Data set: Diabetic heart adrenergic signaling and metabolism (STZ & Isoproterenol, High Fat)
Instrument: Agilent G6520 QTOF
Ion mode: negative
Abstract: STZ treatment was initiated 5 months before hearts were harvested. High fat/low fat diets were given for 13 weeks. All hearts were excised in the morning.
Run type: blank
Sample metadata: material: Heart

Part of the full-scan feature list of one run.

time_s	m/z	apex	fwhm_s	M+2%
149	1105.702	9.2e3	8	26
150	437.249	7.1e4	11	4
150	932.567	3.0e4	9	16
150	560.310	2.8e4	14	6
150	1053.627	1.4e4	12	49
150	946.583	1.2e4	10	18
150	542.319	7.9e3	6	-
151	179.047	1.1e4	15	-
151	960.597	1.0e4	7	19
152	590.290	7.2e3	13	-
155	498.911	5.9e4	5	5
159	398.920	1.8e4	6	-
160	489.257	9.3e3	9	-
162	279.026	1.7e4	34	43
163	243.050	9.7e3	36	-
163	495.296	6.1e3	6	-
164	541.282	3.2e4	6	15
164	509.313	6.4e3	7	-
165	112.044	4.0e4	27	-
167	473.263	2.7e4	7	6
168	421.210	1.2e6	7	8
168	479.167	1.3e4	7	46
168	865.412	6.6e3	6	25
169	250.133	7.0e3	6	-
171	368.883	9.6e3	6	-
171	366.885	9.1e3	6	-
172	368.960	6.0e4	6	-
172	412.948	8.8e3	7	-
172	307.180	6.3e3	7	-
173	524.257	5.3e4	10	-
174	293.165	3.1e4	6	7
174	526.272	1.4e4	11	-
175	500.258	1.0e5	11	14
175	465.285	8.9e4	7	11
175	558.219	6.5e3	11	46
176	309.160	9.7e3	7	-
176	498.242	8.3e3	12	-
176	832.533	7.8e3	19	-
176	353.186	6.8e3	6	-
177	462.280	1.4e4	11	-
